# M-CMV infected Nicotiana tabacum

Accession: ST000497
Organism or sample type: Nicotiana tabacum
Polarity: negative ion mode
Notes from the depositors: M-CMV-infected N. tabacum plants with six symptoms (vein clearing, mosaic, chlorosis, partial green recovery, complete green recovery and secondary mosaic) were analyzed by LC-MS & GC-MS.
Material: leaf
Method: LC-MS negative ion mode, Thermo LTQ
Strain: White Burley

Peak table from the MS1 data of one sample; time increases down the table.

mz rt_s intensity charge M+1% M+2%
547.0 39 6.4e3 - - -
668.9 39 6.3e3 - - -
648.8 39 6.1e3 - - -
605.8 39 6.1e3 - - -
461.8 39 6.1e3 - - -
741.7 39 6.0e3 - - -
633.9 39 5.9e3 - - -
401.9 39 5.9e3 - - -
754.0 39 5.8e3 - - -
298.8 39 5.8e3 - - -
972.5 39 5.7e3 - - -
752.9 39 5.7e3 - - -
703.4 39 5.6e3 - - -
841.4 39 5.5e3 - - -
787.7 39 5.5e3 - - -
640.9 39 5.4e3 - - -
650.0 39 5.2e3 - - -
771.8 39 5.0e3 - - -
687.6 39 4.9e3 - - -
639.7 39 4.9e3 - - -
570.8 39 4.7e3 - - -
742.8 39 4.7e3 - - -
775.9 39 4.6e3 - - -
635.1 39 4.6e3 - - -
970.3 39 4.6e3 1 82 -
430.9 39 4.4e3 - - -
739.8 39 4.1e3 - - -
80.2 39 3.8e3 - - -
431.9 39 3.5e3 - - -
801.0 39 3.4e3 - - -
766.0 39 3.4e3 - - -
854.3 40 7.1e3 - - -
446.9 40 6.8e3 - - -
548.8 40 6.7e3 - - -
703.9 40 6.1e3 - - -
485.9 40 6.0e3 - - -
671.9 40 5.9e3 - - -
689.0 40 5.8e3 - - -
448.0 40 5.6e3 - - -
484.9 40 5.4e3 - - -
218.1 40 5.3e3 - - -
320.0 40 5.2e3 - - -
954.7 40 5.0e3 1 64 -
763.7 40 4.8e3 - - -
959.1 40 4.6e3 - - -
811.7 40 4.6e3 1 61 -
857.8 40 4.5e3 - - -
504.9 40 4.4e3 - - -
734.8 40 4.4e3 - - -
750.5 40 4.3e3 - - -
569.8 40 4.2e3 - - -
720.4 40 4.0e3 - - -
827.9 40 4.0e3 - - -
599.6 40 4.0e3 - - -
838.6 40 3.9e3 - - -
933.7 40 3.7e3 - - -
853.3 40 3.7e3 - - -
920.7 40 3.7e3 - - -
726.0 40 3.6e3 - - -
989.7 40 3.6e3 - - -
945.7 40 3.4e3 - - -
852.7 40 2.4e3 - - -
469.9 40 7.1e3 - - -
595.0 40 6.7e3 - - -
511.9 40 6.3e3 - - -
543.0 40 6.1e3 - - -
653.8 40 6.1e3 - - -
630.2 40 6.1e3 - - -
486.9 40 5.7e3 - - -
636.0 40 5.5e3 - - -
470.9 40 5.4e3 - - -
571.9 40 5.2e3 - - -
897.6 40 5.0e3 - - -
508.9 40 5.0e3 - - -
534.0 40 4.9e3 - - -
252.3 40 4.9e3 - - -
799.1 40 4.9e3 - - -
656.9 40 4.8e3 - - -
711.0 40 4.6e3 - - -
879.7 40 4.5e3 - - -
914.1 40 4.3e3 - - -
751.9 40 4.1e3 - - -
529.0 40 4.0e3 - - -
809.5 40 3.9e3 - - -
856.2 40 3.8e3 - - -
612.1 40 3.1e3 - - -
510.9 40 6.7e3 - - -
317.0 40 6.1e3 - - -
588.1 40 6.0e3 - - -
503.9 40 5.9e3 - - -
556.0 40 5.5e3 - - -
183.1 40 5.4e3 - - -
552.0 40 4.7e3 - - -
442.0 40 4.0e3 - - -
505.9 40 3.7e3 - - -
580.9 40 3.6e3 - - -
450.8 40 3.5e3 - - -
473.1 40 3.4e3 - - -
996.1 40 3.0e3 - - -
583.2 40 2.7e3 - - -
